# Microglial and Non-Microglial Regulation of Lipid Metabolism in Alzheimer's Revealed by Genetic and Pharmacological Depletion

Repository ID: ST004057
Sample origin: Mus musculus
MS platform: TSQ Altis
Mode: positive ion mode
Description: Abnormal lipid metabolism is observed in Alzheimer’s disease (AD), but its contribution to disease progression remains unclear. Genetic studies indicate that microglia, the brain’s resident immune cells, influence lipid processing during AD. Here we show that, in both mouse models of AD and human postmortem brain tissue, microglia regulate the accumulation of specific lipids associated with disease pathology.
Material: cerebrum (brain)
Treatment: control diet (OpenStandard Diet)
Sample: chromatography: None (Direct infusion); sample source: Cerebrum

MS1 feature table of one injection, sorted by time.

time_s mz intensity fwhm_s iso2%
9 999.5 2.3e4 7 -
9 511.2 2.2e4 3 -
9 609.2 2.2e4 4 -
9 716.8 2.1e4 4 -
9 709.5 1.8e4 3 -
9 553.8 1.6e4 7 -
9 572.6 1.2e4 4 -
9 984.8 8.1e3 6 -
9 939.7 2.7e3 8 -
10 777.5 1.6e5 5 -
10 732.5 1.4e5 6 -
10 786.6 1.3e5 5 -
10 836.6 1.2e5 6 -
10 617.4 1.2e5 8 -
10 680.4 1.1e5 5 -
10 726.5 8.0e4 4 -
10 780.5 7.4e4 4 -
10 731.5 7.3e4 5 -
10 779.5 6.9e4 4 -
10 838.6 6.7e4 5 -
10 840.6 5.6e4 4 -
10 544.2 5.5e4 4 -
10 615.4 5.4e4 5 -
10 728.4 5.1e4 4 -
10 616.3 5.1e4 8 -
10 569.6 4.5e4 4 -
10 700.6 3.9e4 6 -
10 500.3 3.1e4 11 -
10 990.7 2.6e4 10 -
10 892.5 2.2e4 5 -
10 583.1 1.9e4 5 -
10 837.2 1.5e4 7 -
10 915.2 1.5e4 8 -
10 714.6 1.3e4 5 -
10 545.7 1.0e4 4 -
10 761.3 9.1e3 6 -
10 654.7 7.8e3 6 -
10 611.9 3.6e3 6 -
11 651.5 1.5e5 3 -
11 820.6 1.1e5 6 -
11 842.5 8.6e4 7 -
11 696.4 6.9e4 6 -
11 920.7 6.3e4 6 -
11 519.3 5.4e4 8 -
11 650.1 4.3e4 5 -
11 530.4 3.9e4 6 -
11 806.9 3.8e4 4 -
11 821.2 3.6e4 4 -
11 518.3 3.4e4 6 -
11 738.4 3.0e4 6 -
11 903.4 1.9e4 6 -
11 978.6 1.2e4 6 -
11 934.5 9.6e3 7 -
11 538.1 5.4e3 5 -
12 746.7 1.4e5 4 -
12 747.6 1.4e5 5 -
12 761.6 9.9e4 5 -
12 654.3 9.7e4 5 -
12 653.3 8.0e4 4 -
12 764.4 5.9e4 7 -
12 656.3 5.4e4 4 -
12 745.8 4.2e4 4 -
12 749.5 3.9e4 5 -
12 847.7 3.8e4 4 -
12 864.8 3.7e4 7 -
12 953.5 3.7e4 9 -
12 863.9 3.5e4 7 -
12 564.2 3.4e4 4 -
12 528.3 3.3e4 5 -
12 952.3 3.3e4 10 -
12 526.3 2.4e4 4 -
12 853.5 2.1e4 7 -
12 855.5 1.8e4 7 -
12 527.4 1.4e4 5 -
13 810.6 2.4e5 4 -
13 796.4 2.0e5 7 -
13 808.5 9.5e4 9 -
13 809.5 8.2e4 5 -
13 501.3 6.8e4 9 -
13 772.9 6.5e4 6 -
13 502.1 6.0e4 5 -
13 657.5 5.0e4 3 -
13 858.8 4.7e4 6 -
13 923.6 4.5e4 8 -
13 686.3 4.3e4 6 -
13 813.5 4.0e4 6 -
13 861.5 3.3e4 4 -
13 671.4 3.1e4 10 -
13 685.4 3.0e4 5 -
13 670.4 2.8e4 3 -
13 588.1 2.6e4 7 -
13 955.5 1.8e4 5 -
13 715.6 1.6e4 10 -
13 676.9 1.4e4 6 -
13 891.3 6.2e3 6 -
13 683.7 5.1e3 6 -
13 593.7 4.8e3 5 -
14 802.5 1.8e5 5 -
14 804.6 1.5e5 4 -
14 771.5 1.4e5 3 27
